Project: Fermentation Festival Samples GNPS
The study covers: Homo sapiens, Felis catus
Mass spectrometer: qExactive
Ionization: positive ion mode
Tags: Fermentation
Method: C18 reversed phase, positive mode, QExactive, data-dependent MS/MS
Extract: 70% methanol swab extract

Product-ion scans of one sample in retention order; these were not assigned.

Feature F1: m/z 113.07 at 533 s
abundant [over 30%]: [113.1075 113.0905 113.0714]
less abundant [10 to 30%]: [113.0837]
low abundance [up to 10%]: [113.0599]

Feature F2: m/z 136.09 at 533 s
abundant [over 30%]: [136.0868]
less abundant [10 to 30%]: [109.0763]
low abundance [up to 10%]: [119.0605 109.0111 107.0609]

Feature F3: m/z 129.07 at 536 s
abundant [over 30%]: [112.0952]
low abundance [up to 10%]: [111.0920 111.0806]

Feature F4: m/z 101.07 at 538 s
abundant [over 30%]: [101.1077 101.0713 101.0349]
less abundant [10 to 30%]: [101.0793]

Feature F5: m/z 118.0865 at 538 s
abundant [over 30%]: [118.0865]
less abundant [10 to 30%]: [100.1124]

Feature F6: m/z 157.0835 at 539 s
abundant [over 30%]: [157.0837 115.9644]
less abundant [10 to 30%]: [133.9745]
low abundance [up to 10%]: [139.1114 121.1014 117.0904 111.0746]

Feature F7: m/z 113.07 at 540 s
abundant [over 30%]: [113.1075 113.0905 113.0714]
less abundant [10 to 30%]: [113.0836 113.0601]

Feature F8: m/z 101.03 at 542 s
abundant [over 30%]: [101.1077 101.0713 101.0349]
less abundant [10 to 30%]: [101.0793]

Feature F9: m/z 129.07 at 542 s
abundant [over 30%]: [112.0953]
less abundant [10 to 30%]: [111.0919]
low abundance [up to 10%]: [129.0663 111.0808]

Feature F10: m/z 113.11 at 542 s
abundant [over 30%]: [113.1075]
low abundance [up to 10%]: [106.1054]

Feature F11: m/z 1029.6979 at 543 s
abundant [over 30%]: [1029.6986 779.5051 751.4744]
low abundance [up to 10%]: [503.2964 463.2662 445.2548 335.2592 135.1168 121.1013]

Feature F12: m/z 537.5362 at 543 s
abundant [over 30%]: [282.2788]
less abundant [10 to 30%]: [299.3051 281.2948]

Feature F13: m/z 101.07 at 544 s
abundant [over 30%]: [101.1077 101.0713 101.0349]
less abundant [10 to 30%]: [101.0793]

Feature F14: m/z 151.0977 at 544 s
abundant [over 30%]: [151.0977 111.0794 110.0716]
less abundant [10 to 30%]: [134.0713 124.0870]
low abundance [up to 10%]: [109.1015 109.0764 109.0648 107.0858 105.0701]

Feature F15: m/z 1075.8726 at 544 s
abundant [over 30%]: [601.4859 247.0118 229.0012 214.9857 213.0062]
less abundant [10 to 30%]: [769.6715 283.0841 281.1051 254.9991 171.0138]

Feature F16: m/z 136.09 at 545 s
abundant [over 30%]: [136.0869]
less abundant [10 to 30%]: [109.0763]
low abundance [up to 10%]: [119.0603 109.0109 107.0610]

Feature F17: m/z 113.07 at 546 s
abundant [over 30%]: [113.1075 113.0905 113.0712]
less abundant [10 to 30%]: [113.0837]
low abundance [up to 10%]: [113.0599]

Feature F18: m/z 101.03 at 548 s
abundant [over 30%]: [101.1076 101.0713 101.0349]
less abundant [10 to 30%]: [101.0792]

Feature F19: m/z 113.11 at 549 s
abundant [over 30%]: [113.1075 113.0905 113.0714]
less abundant [10 to 30%]: [113.0837]
low abundance [up to 10%]: [113.0599]

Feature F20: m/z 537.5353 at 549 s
abundant [over 30%]: [282.2789]
less abundant [10 to 30%]: [299.3051 281.2948]

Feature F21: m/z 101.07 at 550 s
abundant [over 30%]: [101.1077 101.0713 101.0349]
less abundant [10 to 30%]: [101.0793]

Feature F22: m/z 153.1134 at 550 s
abundant [over 30%]: [153.1134 112.0871]
less abundant [10 to 30%]: [136.0868 111.0919 110.0716]
low abundance [up to 10%]: [117.9596 112.0359 111.0800 107.0858 101.0115]

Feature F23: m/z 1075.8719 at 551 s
abundant [over 30%]: [229.0010]
less abundant [10 to 30%]: [770.6761 602.4853 601.4848 267.0909 247.0105 230.0020 214.9854 213.0063 171.0141]

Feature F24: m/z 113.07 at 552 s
abundant [over 30%]: [113.1074 113.0904 113.0715]
less abundant [10 to 30%]: [113.0836 113.0598]

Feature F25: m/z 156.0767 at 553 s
abundant [over 30%]: [110.0715]
less abundant [10 to 30%]: [156.0788 139.0737 114.0662]
low abundance [up to 10%]: [139.1227 123.0778 112.0871]

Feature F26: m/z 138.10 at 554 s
abundant [over 30%]: [138.1024 121.0761]
low abundance [up to 10%]: [111.0919 111.0553 110.0716]

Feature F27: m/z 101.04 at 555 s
abundant [over 30%]: [101.1077 101.0713 101.0349]
less abundant [10 to 30%]: [101.0792]

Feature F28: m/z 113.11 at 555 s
abundant [over 30%]: [113.1075 113.0904 113.0713]
low abundance [up to 10%]: [113.0838 113.0600]

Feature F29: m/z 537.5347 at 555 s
abundant [over 30%]: [282.2788]
less abundant [10 to 30%]: [299.3052 281.2947]

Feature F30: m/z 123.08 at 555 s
abundant [over 30%]: [123.0918 123.0796]
less abundant [10 to 30%]: [123.0666]
low abundance [up to 10%]: [123.1174]

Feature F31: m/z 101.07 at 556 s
abundant [over 30%]: [101.1077 101.0713 101.0349]
less abundant [10 to 30%]: [101.0792]

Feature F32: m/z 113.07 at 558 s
abundant [over 30%]: [113.1075 113.0905 113.0714]
less abundant [10 to 30%]: [113.0836 113.0600]

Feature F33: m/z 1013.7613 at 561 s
abundant [over 30%]: [1013.7608 735.5359]
less abundant [10 to 30%]: [757.5220]
low abundance [up to 10%]: [481.3151 313.2719 239.2377]

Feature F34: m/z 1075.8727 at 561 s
abundant [over 30%]: [601.4849 229.0014]
less abundant [10 to 30%]: [769.6757 325.0759 281.1047 247.0118 214.9852 213.0061 197.0115 171.0137]

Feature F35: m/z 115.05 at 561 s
abundant [over 30%]: [115.0950 115.0868 115.0502]
less abundant [10 to 30%]: [115.1231]

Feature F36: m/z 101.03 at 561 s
abundant [over 30%]: [101.1077 101.0713 101.0349]
less abundant [10 to 30%]: [101.0793]

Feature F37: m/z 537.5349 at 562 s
abundant [over 30%]: [282.2788]
less abundant [10 to 30%]: [299.3052 281.2947]

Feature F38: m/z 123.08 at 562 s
abundant [over 30%]: [123.0918 123.0794]
less abundant [10 to 30%]: [123.0676]
low abundance [up to 10%]: [123.1169]

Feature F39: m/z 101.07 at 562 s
abundant [over 30%]: [101.1077 101.0713 101.0349]
less abundant [10 to 30%]: [101.0793]

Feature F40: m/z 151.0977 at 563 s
abundant [over 30%]: [151.0977 111.0794 110.0715]
less abundant [10 to 30%]: [124.0869]
low abundance [up to 10%]: [134.0712 133.1012 123.1170 109.0763 107.0859]

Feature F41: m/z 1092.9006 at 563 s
abundant [over 30%]: [769.6715 601.4867 229.0012 213.0055]
less abundant [10 to 30%]: [325.0772 281.1057 267.0896 247.0125 214.9854 171.0137]

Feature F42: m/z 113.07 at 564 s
abundant [over 30%]: [113.1075 113.0904 113.0713]
less abundant [10 to 30%]: [113.0836]
low abundance [up to 10%]: [113.0597]

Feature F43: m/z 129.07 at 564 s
abundant [over 30%]: [112.0954]
low abundance [up to 10%]: [111.0922 111.0806]

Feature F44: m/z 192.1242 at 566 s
abundant [over 30%]: [192.1240 151.0976]
less abundant [10 to 30%]: [175.0981 152.1059 150.1026 124.0867 112.0875 111.0791 110.0716 109.0762]

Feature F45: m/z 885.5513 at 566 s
abundant [over 30%]: [607.2548 547.2334]
less abundant [10 to 30%]: [606.2457 579.2587]
low abundance [up to 10%]: [885.5482 857.5556 825.5255 546.2190 545.2177 519.2393]

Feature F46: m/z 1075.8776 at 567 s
abundant [over 30%]: [601.4846 229.0010 214.9862 213.0059]
less abundant [10 to 30%]: [769.6680 267.0892 254.9981 247.0111 232.9971 171.0136]

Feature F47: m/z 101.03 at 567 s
abundant [over 30%]: [101.1077 101.0714 101.0350]
less abundant [10 to 30%]: [101.0793]

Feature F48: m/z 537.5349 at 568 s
abundant [over 30%]: [282.2789]
less abundant [10 to 30%]: [299.3052 281.2948]

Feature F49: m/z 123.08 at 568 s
abundant [over 30%]: [123.0794]
low abundance [up to 10%]: [108.0559]

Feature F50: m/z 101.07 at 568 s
abundant [over 30%]: [101.1077 101.0713 101.0349]
less abundant [10 to 30%]: [101.0792]

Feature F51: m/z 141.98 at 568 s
abundant [over 30%]: [118.9675 100.0509]
less abundant [10 to 30%]: [125.1075 113.9640 100.0873]
low abundance [up to 10%]: [124.0876 116.9722 111.0918 101.0713 100.9574]

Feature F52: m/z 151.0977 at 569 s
abundant [over 30%]: [151.0977 111.0794 110.0716]
less abundant [10 to 30%]: [134.0713 124.0872]
low abundance [up to 10%]: [109.1014 109.0764 109.0646 107.0857 105.0704]

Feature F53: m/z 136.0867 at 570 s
abundant [over 30%]: [136.0868]
less abundant [10 to 30%]: [119.0605 109.0763]
low abundance [up to 10%]: [121.0640 109.0107 108.0557 107.0605]

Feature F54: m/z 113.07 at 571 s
abundant [over 30%]: [113.1075 113.0905 113.0713]
less abundant [10 to 30%]: [113.0837 113.0600]

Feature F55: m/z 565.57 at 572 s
abundant [over 30%]: [310.3098 282.2787]
less abundant [10 to 30%]: [309.3261 299.3056 281.2944]
low abundance [up to 10%]: [327.3370 117.0911]

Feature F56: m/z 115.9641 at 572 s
abundant [over 30%]: [116.1435 116.1072 116.0708]
low abundance [up to 10%]: [115.9646]

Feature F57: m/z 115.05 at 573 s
abundant [over 30%]: [115.0505]
low abundance [up to 10%]: [107.0699]

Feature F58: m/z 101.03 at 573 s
abundant [over 30%]: [101.1077 101.0713 101.0349]
less abundant [10 to 30%]: [101.0792]

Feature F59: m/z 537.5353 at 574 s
abundant [over 30%]: [282.2788]
less abundant [10 to 30%]: [299.3052 281.2948]

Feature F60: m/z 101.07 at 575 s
abundant [over 30%]: [101.1077 101.0714 101.0349]
less abundant [10 to 30%]: [101.0793]
